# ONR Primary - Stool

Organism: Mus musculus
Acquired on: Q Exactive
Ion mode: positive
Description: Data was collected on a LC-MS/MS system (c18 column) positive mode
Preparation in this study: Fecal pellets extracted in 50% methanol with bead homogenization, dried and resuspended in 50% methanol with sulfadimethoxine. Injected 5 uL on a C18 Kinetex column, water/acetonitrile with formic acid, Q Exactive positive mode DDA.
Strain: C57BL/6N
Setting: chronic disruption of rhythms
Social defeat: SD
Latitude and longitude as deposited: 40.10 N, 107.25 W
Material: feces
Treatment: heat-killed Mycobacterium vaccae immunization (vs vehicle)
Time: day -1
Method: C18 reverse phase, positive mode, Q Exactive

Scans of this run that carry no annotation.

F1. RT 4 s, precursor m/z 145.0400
mz,intensity
62.050,17
62.929,15
84.960,120
97.008,82
106.949,16
121.966,126
122.019,999
126.920,16

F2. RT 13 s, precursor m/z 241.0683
mz,intensity
84.960,416
86.942,30
88.952,32
93.949,35
180.963,33
187.878,44
190.989,228
200.973,164
217.952,63
218.984,999
232.015,45
235.962,53

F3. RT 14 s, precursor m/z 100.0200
mz,intensity
53.039,20
55.018,20
55.946,72
56.965,999
57.034,37
58.933,48
58.954,73
58.961,57
58.998,469
59.931,17
59.941,57
59.999,18
69.034,75
70.998,16
71.049,39
71.952,350
72.937,18
72.960,20
77.009,584
78.009,15
82.014,299
95.019,104

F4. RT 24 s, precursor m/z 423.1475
mz,intensity
303.069,130
391.083,202
405.138,999

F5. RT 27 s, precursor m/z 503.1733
mz,intensity
189.009,69
205.047,811
372.685,92
484.250,76
503.174,999

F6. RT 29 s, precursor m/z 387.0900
mz,intensity
55.997,36
106.122,40
128.935,40
133.089,41
189.923,40
192.039,999
193.047,159
201.074,41
217.032,42
274.232,36
387.090,648

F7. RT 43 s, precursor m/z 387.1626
mz,intensity
97.029,295
151.039,293
225.077,103
267.937,61
387.163,999

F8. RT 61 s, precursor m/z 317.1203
mz,intensity
100.492,23
112.232,24
182.742,22
299.110,196
317.120,999

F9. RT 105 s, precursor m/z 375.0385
mz,intensity
84.960,623
171.092,32
197.011,50
213.008,49
222.992,224
227.023,58
241.002,999
255.018,61
259.012,142
347.045,54

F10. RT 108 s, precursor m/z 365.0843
mz,intensity
52.058,14
56.029,14
61.064,14
66.001,15
69.037,17
90.114,15
144.069,18
146.055,18
185.042,85
199.175,16
201.037,143
203.030,24
216.170,17
237.054,19
365.083,999

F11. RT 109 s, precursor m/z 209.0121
mz,intensity
56.965,165
91.913,167
131.049,197
149.059,288
177.055,265
184.005,186
206.887,150
209.011,999

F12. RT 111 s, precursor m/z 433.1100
mz,intensity
57.031,43
123.044,999
180.098,53
273.075,112
284.041,55
338.129,67
415.371,60

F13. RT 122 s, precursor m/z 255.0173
mz,intensity
56.965,44
60.914,19
218.884,24
237.007,128
255.017,999

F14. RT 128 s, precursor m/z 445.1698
mz,intensity
52.012,41
106.059,38
110.142,43
124.039,90
125.043,63
142.050,105
150.853,47
151.040,40
299.110,106
347.122,47
388.732,48
445.168,999

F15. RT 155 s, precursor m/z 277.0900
mz,intensity
84.973,17
107.048,20
144.005,19
161.170,19
189.070,40
217.065,121
234.068,209
245.060,46
249.091,493
262.062,160
277.086,999

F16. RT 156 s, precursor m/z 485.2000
mz,intensity
76.925,20
81.924,21
137.059,37
163.039,149
223.912,24
276.743,23
301.092,23
303.083,41
335.371,25
339.141,152
347.094,26
435.127,37
449.145,71
485.207,999

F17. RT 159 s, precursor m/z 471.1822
mz,intensity
83.010,25
91.912,25
147.044,135
147.992,20
165.056,23
185.042,26
205.047,93
234.087,169
259.078,37
324.096,23
383.130,45
471.181,999

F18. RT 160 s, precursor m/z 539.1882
mz,intensity
53.894,32
150.186,40
175.037,999
404.186,49
539.191,944

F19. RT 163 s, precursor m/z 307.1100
mz,intensity
85.028,27
147.044,155
163.039,377
232.071,999
276.096,55

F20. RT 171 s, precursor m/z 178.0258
mz,intensity
89.039,125
90.042,18
91.054,16
117.033,406
118.037,79
119.049,20
122.036,26
134.036,36
135.044,54
136.048,12
143.018,55
145.028,999
146.032,224
147.044,15
149.060,200
150.031,25
150.063,38
152.023,108
161.028,13
162.031,13
163.039,52
178.026,91

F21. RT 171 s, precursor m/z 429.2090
mz,intensity
83.865,56
123.044,100
143.834,64
151.039,92
257.009,105
429.213,999

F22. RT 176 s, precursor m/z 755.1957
mz,intensity
100.924,58
104.062,63
139.039,77
151.038,218
163.039,269
177.055,77
179.034,999
236.136,65
303.088,73
306.286,59
310.317,57
323.052,86
341.068,82
671.579,70

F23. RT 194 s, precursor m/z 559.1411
mz,intensity
89.925,23
91.912,35
98.020,22
129.025,21
158.171,21
165.018,22
167.031,35
177.055,43
203.033,26
205.047,118
212.227,25
219.911,22
221.042,217
258.717,25
361.046,44
361.089,906
362.094,38
391.082,122
559.138,999

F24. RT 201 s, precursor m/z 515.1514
mz,intensity
94.921,28
97.914,29
158.975,31
177.053,43
198.969,56
216.979,48
234.990,132
299.764,36
317.081,47
349.022,127
515.151,999

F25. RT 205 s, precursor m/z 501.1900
mz,intensity
71.088,41
137.059,177
145.029,53
163.040,430
177.054,251
266.874,53
329.046,63
331.062,63
465.173,86
501.195,999

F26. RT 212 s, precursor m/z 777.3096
mz,intensity
102.019,25
159.042,999
175.036,404
293.766,27
397.163,152

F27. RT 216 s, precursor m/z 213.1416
mz,intensity
113.016,11
129.048,226
131.027,67
145.043,398
146.045,8
147.022,31
171.081,10
179.100,76
180.093,7
185.060,7
185.095,7
195.131,225
197.111,88
213.142,999

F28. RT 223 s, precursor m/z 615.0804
mz,intensity
163.039,51
193.017,102
211.028,305
218.997,167
229.038,51
237.007,660
253.002,56
255.017,143
283.027,50
301.038,48
303.019,40
309.006,51
319.048,50
321.028,87
327.017,408
339.039,44
340.997,48
345.028,634
363.039,999
364.043,53
381.050,218
489.051,39

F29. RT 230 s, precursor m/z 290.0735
mz,intensity
111.008,48
117.033,21
123.044,41
135.044,80
136.047,24
139.039,30
145.028,92
146.032,40
151.039,19
153.018,999
154.022,307
163.039,987
164.042,401
171.029,93
172.032,26
179.034,100
180.037,41
187.039,37
188.042,20
271.060,25
272.063,22
290.074,636

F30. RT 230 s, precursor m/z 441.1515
mz,intensity
52.076,48
64.985,54
151.039,58
271.924,73
402.412,67
403.408,63
441.154,999

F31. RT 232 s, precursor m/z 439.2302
mz,intensity
121.065,45
131.050,21
151.039,38
155.937,22
162.121,22
163.039,56
165.018,30
173.042,29
183.030,32
189.871,26
261.183,31
279.193,44
287.054,29
289.041,25
289.070,198
301.071,53
400.664,35
439.230,999

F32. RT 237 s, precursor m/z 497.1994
mz,intensity
153.018,51
167.071,33
237.953,32
271.058,36
361.073,129
497.200,999

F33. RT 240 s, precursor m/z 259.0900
mz,intensity
91.912,223
106.091,221
149.023,999
176.906,253
176.929,235
187.820,238
215.968,235
231.066,579

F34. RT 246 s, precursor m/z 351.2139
mz,intensity
111.042,13
221.011,10
225.007,45
226.987,11
243.016,53
245.150,38
246.108,10
287.022,38
305.033,17
311.022,46
329.032,202
333.205,76
347.044,999
351.214,748

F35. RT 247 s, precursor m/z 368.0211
mz,intensity
147.044,26
155.049,11
208.952,11
218.974,11
222.969,23
226.964,496
227.967,12
240.979,11
244.974,218
302.996,13
326.994,161
330.990,23
345.006,999
346.008,70
358.985,53
363.016,657
364.020,36
368.022,309

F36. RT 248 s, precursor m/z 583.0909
mz,intensity
147.044,37
219.033,34
221.012,16
225.008,44
226.986,18
237.044,21
243.017,30
261.045,35
285.044,39
287.022,56
303.053,86
305.033,102
311.021,75
323.044,30
329.033,458
330.037,28
347.044,999
348.047,68
365.055,250
539.104,25
541.079,19
583.091,38

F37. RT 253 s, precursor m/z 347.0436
mz,intensity
80.887,60
88.071,71
151.039,90
188.182,74
213.248,78
315.099,73
329.033,114
347.044,999

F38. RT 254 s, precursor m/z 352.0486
mz,intensity
77.109,20
89.071,23
127.839,22
214.865,25
225.007,97
287.024,31
305.034,31
311.023,34
328.669,25
329.033,260
347.044,999
348.050,95

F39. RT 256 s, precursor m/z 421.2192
mz,intensity
137.059,95
144.143,51
191.034,84
201.036,383
248.017,55
254.261,55
272.325,64
289.901,56
301.070,109
310.033,66
352.428,65
421.217,999

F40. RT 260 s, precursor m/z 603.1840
mz,intensity
91.911,84
142.834,63
187.036,105
201.052,121
226.108,67
266.002,72
307.193,68
393.094,296
408.118,999
409.123,145
482.550,74
525.530,74
593.778,78
603.187,446

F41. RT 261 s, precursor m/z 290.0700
mz,intensity
54.936,49
96.875,61
123.044,142
135.044,294
136.047,77
139.039,358
153.018,799
154.021,149
161.060,79
163.039,999
164.042,328
171.028,71
179.035,71
290.073,579

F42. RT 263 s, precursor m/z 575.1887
mz,intensity
123.121,86
153.018,347
154.140,65
201.052,74
202.060,827
325.011,74
365.090,74
386.283,78
395.113,93
575.188,999

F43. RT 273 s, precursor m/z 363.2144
mz,intensity
74.060,137
79.015,59
139.179,62
162.796,69
167.033,117
319.187,122
363.215,999

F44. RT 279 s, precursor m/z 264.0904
mz,intensity
56.965,43
195.070,12
199.083,12
223.065,71
241.075,999
242.078,17
259.085,736
264.091,70

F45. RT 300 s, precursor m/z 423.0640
mz,intensity
58.913,19
60.978,16
132.000,23
138.929,19
147.044,35
240.979,318
258.990,173
271.059,98
301.014,31
326.996,38
341.010,110
359.022,999
359.068,32
360.024,29
373.000,104
377.032,609
382.038,964
383.039,23
391.011,22
400.048,84
420.928,25

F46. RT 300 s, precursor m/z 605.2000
mz,intensity
79.004,42
95.051,56
105.070,119
133.064,253
161.060,999
184.050,62
193.086,302
208.252,48
215.068,238
349.840,54
390.054,47
411.144,74
433.008,54

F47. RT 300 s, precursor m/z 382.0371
mz,intensity
147.044,37
222.970,25
240.979,649
241.983,13
258.990,222
301.016,27
317.011,13
326.996,39
329.010,26
341.011,130
345.006,30
347.020,13
354.991,26
359.021,999
360.023,77
373.000,104
377.032,594
378.036,40
382.037,312

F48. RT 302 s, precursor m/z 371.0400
mz,intensity
72.945,55
95.085,125
183.902,58
200.972,59
257.033,65
301.722,68
343.050,465
349.067,246
361.060,999

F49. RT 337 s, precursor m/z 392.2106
mz,intensity
111.084,47
197.223,56
211.065,59
213.080,265
229.074,999
231.090,224
237.977,62
243.090,122
247.086,387
351.183,508
369.195,608

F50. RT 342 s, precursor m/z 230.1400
mz,intensity
84.960,79
124.087,68
148.087,115
171.101,54
174.829,57
192.911,124
230.140,999

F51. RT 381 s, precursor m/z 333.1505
mz,intensity
60.961,70
129.093,72
283.114,250
331.135,472
333.150,999

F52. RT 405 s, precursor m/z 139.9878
mz,intensity
56.965,170
57.935,148
58.066,11
67.935,13
72.937,74
74.097,526
90.947,15
97.992,16
98.961,102
98.984,42
113.964,50
114.089,19
116.002,25
116.972,999
119.951,12
134.013,48
139.988,43

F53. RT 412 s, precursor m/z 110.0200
mz,intensity
55.055,11
67.055,70
72.937,134
77.999,56
81.070,17
86.007,11
87.004,999
88.004,13
90.948,58
96.009,146

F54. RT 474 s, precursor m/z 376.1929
mz,intensity
72.937,18
85.931,20
88.946,20
96.954,20
331.137,43
333.150,172
335.167,999
336.169,36
351.162,24

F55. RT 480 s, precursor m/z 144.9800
mz,intensity
62.929,194
103.956,140
121.966,999
144.982,33

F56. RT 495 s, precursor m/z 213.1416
mz,intensity
72.057,57
90.903,95
129.048,146
131.930,486
145.043,250
148.943,75
148.968,82
149.940,999
195.131,80
213.142,905

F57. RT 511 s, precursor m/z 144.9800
mz,intensity
62.929,193
103.956,143
121.966,999
144.982,34

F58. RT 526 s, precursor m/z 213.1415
mz,intensity
90.903,59
129.049,83
131.930,381
145.043,241
149.940,966
167.952,59
195.130,143
213.142,999

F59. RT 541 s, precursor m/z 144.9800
mz,intensity
62.929,180
103.956,139
121.966,999
144.982,35

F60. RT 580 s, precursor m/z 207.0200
mz,intensity
94.110,50
114.076,52
115.964,999
122.862,54
133.974,246
184.001,113

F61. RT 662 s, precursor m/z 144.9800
mz,intensity
62.929,235
103.956,143
121.966,999
144.982,16

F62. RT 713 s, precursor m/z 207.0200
mz,intensity
83.061,28
107.060,11
113.964,33
114.966,15
115.964,999
116.972,50
124.087,48
131.974,11
133.975,320
138.980,17
142.975,11
148.087,46
156.991,30
165.114,89
165.991,76
166.097,15
184.002,113
